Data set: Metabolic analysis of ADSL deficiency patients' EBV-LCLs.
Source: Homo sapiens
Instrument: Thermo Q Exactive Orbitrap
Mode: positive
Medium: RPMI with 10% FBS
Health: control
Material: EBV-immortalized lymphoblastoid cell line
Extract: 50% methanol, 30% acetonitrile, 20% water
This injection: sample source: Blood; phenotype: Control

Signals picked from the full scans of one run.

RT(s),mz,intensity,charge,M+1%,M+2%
155,214.253,9.1e5,-,-,-
155,263.096,8.8e5,-,-,-
155,209.102,8.4e5,-,-,-
155,164.082,8.0e5,-,-,-
155,215.139,7.8e5,-,-,-
155,144.066,7.2e5,-,-,-
155,157.097,7.1e5,-,-,-
155,180.066,7.0e5,-,-,-
155,86.060,6.7e5,-,-,-
155,173.092,6.7e5,-,-,-
155,228.123,6.4e5,-,-,-
155,206.139,5.8e5,-,-,-
155,164.092,5.7e5,-,-,-
155,174.055,5.4e5,-,-,-
155,314.181,5.3e5,-,-,-
155,97.040,5.2e5,-,-,-
155,142.123,5.1e5,-,-,-
155,140.071,4.9e5,-,-,-
155,198.113,4.5e5,-,-,-
155,257.099,4.5e5,-,-,-
155,186.113,4.3e5,-,-,-
155,232.118,4.3e5,-,-,-
155,356.218,4.2e5,-,-,-
155,147.076,4.1e5,-,-,-
155,244.264,4.1e5,-,-,-
155,158.081,3.9e5,-,-,-
155,184.133,3.9e5,-,-,-
155,229.118,3.7e5,-,-,-
155,203.103,3.6e5,-,-,-
155,138.066,3.6e5,-,-,-
155,215.103,3.5e5,-,-,-
155,138.055,3.4e5,-,-,-
155,142.086,3.4e5,-,-,-
155,187.108,3.3e5,-,-,-
155,169.097,3.2e5,-,-,-
155,460.238,3.2e5,-,-,-
155,257.149,3.1e5,-,-,-
155,154.086,3.1e5,-,-,-
155,237.123,3.0e5,-,-,-
155,342.202,2.9e5,-,-,-
155,111.055,2.8e5,-,-,-
155,225.123,2.8e5,-,-,-
155,166.086,2.7e5,-,-,-
155,155.082,2.6e5,-,-,-
155,216.123,2.6e5,-,-,-
155,226.144,2.6e5,-,-,-
155,102.068,2.5e5,-,-,-
155,196.096,2.5e5,-,-,-
155,185.092,2.5e5,-,-,-
155,219.134,2.4e5,-,-,-
155,201.124,2.4e5,-,-,-
155,107.060,2.3e5,-,-,-
155,200.128,2.3e5,-,-,-
155,183.113,2.3e5,-,-,-
155,244.118,2.1e5,-,-,-
155,227.139,2.1e5,-,-,-
155,153.066,2.1e5,-,-,-
155,133.076,2.1e5,-,-,-
155,258.170,2.0e5,-,-,-
155,149.071,1.9e5,-,-,-
155,110.071,1.9e5,-,-,-
155,242.139,1.8e5,-,-,-
155,169.134,1.8e5,-,-,-
155,181.097,1.8e5,-,-,-
155,246.134,1.8e5,-,-,-
155,666.602,1.7e5,-,-,-
155,230.175,1.7e5,-,-,-
155,159.113,1.7e5,-,-,-
155,248.150,1.7e5,-,-,-
155,312.193,1.6e5,-,-,-
155,218.102,1.5e5,-,-,-
155,211.144,1.4e5,-,-,-
155,256.154,1.4e5,-,-,-
155,175.108,1.4e5,-,-,-
155,395.356,1.4e5,-,-,-
155,240.159,1.4e5,-,-,-
155,195.113,1.3e5,-,-,-
155,243.134,1.2e5,-,-,-
155,197.128,9.3e4,-,-,-
157,156.102,5.7e5,-,-,-
157,326.378,4.9e5,-,-,-
157,140.082,3.2e5,-,-,-
157,199.108,2.6e5,-,-,-
157,388.394,2.6e5,-,-,-
157,259.129,2.5e5,-,-,-
157,95.024,1.7e5,-,-,-
157,198.124,1.6e5,-,-,-
157,214.107,1.3e5,-,-,-
157,103.087,9.9e4,-,-,-
157,192.123,9.2e4,-,-,-
158,126.066,7.4e5,-,-,-
158,162.113,4.9e5,-,-,-
158,360.362,4.6e5,1,23,-
158,174.112,3.7e5,-,-,-
158,139.075,1.7e5,-,-,-
158,225.085,1.3e5,-,-,-
159,95.060,5.5e5,-,-,-
159,128.107,2.1e5,-,-,-
159,206.118,1.4e5,-,-,-
159,105.954,1.2e5,-,-,-
160,134.081,4.7e5,-,-,-
160,139.018,3.0e5,-,-,-
160,112.087,2.8e5,-,-,-
160,106.086,2.2e5,-,-,-
160,212.084,1.5e5,-,-,-
160,169.061,1.1e5,-,-,-
162,312.362,4.1e5,1,29,-
162,134.060,2.5e5,-,-,-
162,362.023,1.1e5,-,-,-
163,186.222,9.4e4,-,-,-
164,176.092,3.0e5,-,-,-
164,229.141,1.2e5,-,-,-
164,370.368,1.2e5,-,-,-
164,483.408,9.1e4,-,-,-
165,244.154,1.7e5,-,-,-
167,186.076,5.1e5,-,-,-
167,126.055,4.9e5,-,-,-
167,372.347,9.4e4,-,-,-
168,204.087,3.1e5,-,-,-
168,128.071,2.9e5,-,-,-
168,220.107,2.6e5,-,-,-
168,220.127,2.0e5,-,-,-
168,360.047,1.1e5,-,-,-
168,220.103,9.6e4,-,-,-
168,223.169,8.2e4,-,-,-
169,284.331,5.8e5,1,23,-
169,226.069,3.2e5,-,-,-
169,250.988,1.6e5,-,-,-
169,137.046,8.5e4,-,-,-
169,101.074,8.2e4,-,-,-
170,146.081,5.2e5,-,-,-
170,180.066,1.7e5,-,-,-
170,146.165,9.2e4,-,-,-
170,304.074,8.9e4,-,-,-
172,88.076,1.0e6,-,-,-
172,164.092,8.4e5,-,-,-
172,184.097,2.5e5,-,-,-
172,176.038,1.1e5,-,-,-
172,258.074,9.4e4,-,-,-
173,274.910,1.5e5,-,-,-
173,149.100,8.7e4,-,-,-
174,264.082,1.8e5,-,-,-
174,245.113,1.8e5,-,-,-
174,372.383,1.0e5,-,-,-
175,180.045,1.4e5,-,-,-
175,358.050,1.0e5,-,-,-
177,453.188,1.6e5,-,-,-
177,221.116,1.5e5,-,-,-
177,186.124,1.3e5,-,-,-
177,151.061,1.1e5,-,-,-
178,216.067,4.1e5,-,-,-
178,196.097,1.2e5,-,-,-
178,243.134,9.0e4,-,-,-
178,342.336,8.9e4,-,-,-
179,220.104,8.9e4,-,-,-
179,223.096,8.2e4,-,-,-
180,305.303,5.9e5,-,-,-
180,245.095,4.5e5,-,-,-
180,187.058,1.2e5,-,-,-
180,445.165,1.2e5,-,-,-
180,220.083,1.1e5,-,-,-
180,74.060,8.7e4,-,-,-
182,90.055,2.0e5,-,-,-
182,212.085,1.7e5,-,-,-
182,159.076,1.5e5,-,-,-
183,139.050,1.7e5,-,-,-
183,296.051,1.1e5,-,-,-
183,101.067,8.6e4,-,-,-
184,222.170,1.4e5,-,-,-
184,610.184,1.4e5,-,-,-
184,174.992,1.0e5,-,-,-
184,296.918,9.7e4,-,-,-
186,132.066,4.5e5,-,-,-
186,444.368,1.3e5,-,-,-
186,416.212,1.1e5,-,-,-
186,257.113,1.1e5,-,-,-
186,188.958,9.1e4,-,-,-
186,231.134,8.4e4,-,-,-
187,355.368,1.1e5,-,-,-
187,173.081,9.2e4,-,-,-
188,212.033,9.4e4,-,-,-
189,251.077,1.5e5,-,-,-
189,137.046,1.1e5,-,-,-
191,120.066,1.0e5,-,-,-
191,318.900,9.3e4,-,-,-
192,479.192,2.1e5,-,-,-
192,269.101,1.8e5,-,-,-
192,214.117,9.3e4,-,-,-
192,267.077,9.2e4,-,-,-
192,178.107,9.0e4,-,-,-
194,258.108,1.7e5,-,-,-
194,256.059,1.2e5,-,-,-
196,162.076,2.9e5,-,-,-
196,112.051,2.4e5,-,-,-
196,144.927,1.6e5,-,-,-
196,280.090,9.5e4,-,-,-
196,162.112,8.7e4,-,-,-
197,88.076,1.1e6,1,5,-
197,120.102,2.6e5,-,-,-
197,156.065,2.4e5,-,-,-
197,127.050,1.8e5,-,-,-
197,212.085,1.7e5,-,-,-
197,212.106,1.5e5,-,-,-
197,174.076,1.4e5,-,-,-
197,112.062,9.6e4,-,-,-
197,187.999,9.4e4,-,-,-
197,208.119,8.5e4,-,-,-
197,105.110,8.3e4,-,-,-
198,123.040,9.4e4,-,-,-
198,126.066,9.1e4,-,-,-
198,472.175,9.0e4,-,-,-
198,179.107,8.2e4,-,-,-
199,141.066,6.6e5,-,-,-
199,215.139,2.2e5,-,-,-
201,114.055,8.6e5,-,-,-
201,98.984,3.0e5,-,-,-
201,309.204,1.1e5,-,-,-
202,353.116,2.5e5,-,-,-
202,200.173,2.1e5,-,-,-
202,258.170,1.6e5,-,-,-
202,96.044,1.4e5,-,-,-
203,114.061,2.2e5,-,-,-
206,168.066,1.9e5,-,-,-
207,114.032,1.7e5,-,-,-
207,289.047,1.1e5,-,-,-
207,148.060,8.3e4,-,-,-
208,241.155,1.0e6,-,-,-
208,249.107,3.4e5,-,-,-
208,440.067,1.1e5,-,-,-
209,352.198,2.2e5,-,-,-
209,137.069,1.3e5,-,-,-
209,112.076,9.7e4,-,-,-
209,217.014,8.9e4,-,-,-
209,101.074,8.6e4,-,-,-
209,86.071,8.5e4,-,-,-
209,159.065,8.2e4,-,-,-
211,88.076,1.2e6,-,-,-
211,115.063,7.9e5,-,-,-
211,115.087,3.5e5,-,-,-
211,152.022,2.5e5,-,-,-
211,155.093,1.6e5,-,-,-
211,102.068,1.1e5,-,-,-
211,220.182,8.9e4,-,-,-
212,228.269,8.4e5,1,18,-
212,325.154,4.4e5,-,-,-
212,177.075,4.2e5,-,-,-
212,146.118,1.8e5,-,-,-
212,139.050,1.6e5,-,-,-
212,320.243,1.2e5,-,-,-
212,200.201,1.2e5,-,-,-
212,181.122,1.1e5,-,-,-
212,235.169,8.6e4,-,-,-
213,166.072,9.2e5,-,-,-
213,114.055,6.7e5,-,-,-
213,158.118,6.0e5,-,-,-
213,229.155,4.3e5,1,12,-
213,114.062,4.2e5,-,-,-
213,114.099,1.7e5,-,-,-
213,279.131,1.1e5,-,-,-
213,337.177,1.0e5,-,-,-
213,268.154,9.0e4,-,-,-
213,158.096,8.9e4,-,-,-
213,133.076,8.6e4,-,-,-
215,147.113,1.2e5,-,-,-
215,235.129,1.2e5,-,-,-
215,372.186,1.2e5,-,-,-
215,190.957,8.5e4,-,-,-
216,88.076,1.0e6,-,-,-
216,229.141,1.1e5,-,-,-
217,188.035,1.4e5,-,-,-
218,175.108,2.1e5,-,-,-
218,145.061,1.8e5,-,-,-
218,172.110,9.0e4,-,-,-
220,189.073,4.7e5,-,-,-
220,210.050,1.9e5,-,-,-
220,352.165,1.7e5,-,-,-
220,178.086,1.2e5,-,-,-
220,107.060,9.6e4,-,-,-
220,158.092,8.5e4,-,-,-
221,88.076,1.2e6,-,-,-
221,141.113,9.7e5,1,8,12
221,111.117,6.0e5,-,-,-
221,207.113,4.5e5,-,-,-
221,250.043,1.8e5,-,-,-
221,190.086,1.6e5,-,-,-
221,227.139,1.6e5,-,-,-
221,139.050,1.5e5,-,-,-
221,242.158,1.5e5,-,-,-
221,131.049,1.4e5,-,-,-
221,138.091,1.2e5,-,-,-
221,150.076,1.1e5,-,-,-
221,212.063,1.1e5,-,-,-
221,107.049,1.1e5,-,-,-
221,263.110,9.5e4,-,-,-
221,170.129,9.1e4,-,-,-
221,404.217,8.5e4,-,-,-
222,103.054,5.7e5,-,-,-
222,203.103,4.2e5,-,-,-
222,144.081,2.9e5,-,-,-
222,159.076,2.4e5,-,-,-
222,149.060,1.3e5,-,-,-
222,237.170,1.3e5,-,-,-
222,212.127,1.3e5,-,-,-
222,159.113,1.2e5,-,-,-
222,197.117,9.8e4,-,-,-
223,104.107,1.1e6,-,-,-
223,98.984,3.4e5,-,-,-
223,270.148,1.4e5,-,-,-
223,323.062,1.2e5,-,-,-
223,275.258,9.5e4,-,-,-
225,472.176,5.5e5,1,19,-
225,404.185,4.1e5,1,18,-
225,240.104,2.3e5,-,-,-
225,454.165,9.5e4,-,-,-
225,101.068,8.2e4,-,-,-
225,247.129,8.1e4,-,-,-
226,450.194,3.4e5,-,-,-
226,477.205,2.7e5,-,-,-
226,118.065,2.6e5,-,-,-
226,409.211,9.1e4,-,-,-
226,166.111,9.1e4,-,-,-
226,168.093,9.1e4,-,-,-
226,117.091,8.9e4,-,-,-
227,302.114,8.7e5,1,13,-
227,499.187,6.9e5,1,19,-
227,521.168,1.6e5,-,-,-
227,324.096,1.1e5,-,-,-
227,248.160,9.1e4,-,-,-
227,168.069,8.9e4,-,-,-
228,342.169,7.3e5,1,18,-
228,277.062,3.8e5,-,-,-
228,100.112,3.7e5,-,-,-
228,543.150,1.0e5,-,-,-
230,216.066,8.6e5,-,-,-
230,193.095,3.8e5,-,-,-
230,251.000,3.8e5,-,-,-
230,155.118,1.1e5,-,-,-
230,100.039,9.4e4,-,-,-
230,269.111,8.8e4,-,-,-
230,165.102,8.1e4,-,-,-
231,283.070,6.7e5,1,9,-
231,342.202,1.3e5,-,-,-
231,280.165,1.2e5,-,-,-
232,139.098,4.1e5,-,-,-
232,98.984,2.8e5,-,-,-
232,212.087,1.8e5,-,-,-
232,131.118,1.7e5,-,-,-
232,239.096,1.5e5,-,-,-
233,198.087,1.0e5,-,-,-
233,111.044,9.9e4,-,-,-
235,275.103,2.7e5,-,-,-
235,306.181,1.4e5,-,-,-
235,138.043,1.1e5,-,-,-
236,261.121,6.2e5,-,-,-
236,175.002,3.0e5,-,-,-
236,453.398,8.4e4,-,-,-
237,241.079,1.1e6,1,10,-
237,200.054,6.0e5,-,-,-
237,187.108,4.6e5,-,-,-
237,201.087,1.2e5,-,-,-
237,149.117,1.2e5,-,-,-
237,397.126,1.0e5,-,-,-
237,295.066,9.1e4,-,-,-
239,494.158,1.9e5,-,-,-
239,537.165,1.1e5,-,-,-
239,178.072,9.0e4,-,-,-
239,218.110,8.2e4,-,-,-
240,298.083,1.9e5,-,-,-
240,434.094,1.8e5,-,-,-
240,239.118,1.6e5,-,-,-
241,149.100,1.1e5,-,-,-
241,279.978,1.0e5,-,-,-
241,232.040,9.5e4,-,-,-
241,297.159,9.4e4,-,-,-
242,114.091,1.1e6,-,-,-
242,144.102,9.9e5,-,-,-
242,262.165,2.4e5,-,-,-
242,201.123,1.7e5,-,-,-
244,296.150,9.6e4,-,-,-
244,150.055,9.2e4,-,-,-
244,214.117,8.1e4,-,-,-
245,236.073,2.9e5,-,-,-
245,195.996,2.3e5,-,-,-
245,540.446,8.7e4,-,-,-
246,214.006,1.7e5,-,-,-
246,126.066,8.6e4,-,-,-
247,228.098,1.0e6,-,-,-
247,250.080,7.6e5,1,11,-
247,234.145,5.4e5,-,-,-
247,76.076,3.6e5,-,-,-
247,370.200,2.5e5,-,-,-
247,184.061,1.8e5,-,-,-
247,183.113,8.9e4,-,-,-
249,215.125,3.2e5,-,-,-
249,273.167,3.0e5,-,-,-
249,187.071,1.3e5,-,-,-
249,208.119,1.0e5,-,-,-
249,302.147,1.0e5,-,-,-
249,288.253,9.7e4,-,-,-
249,179.128,9.4e4,-,-,-
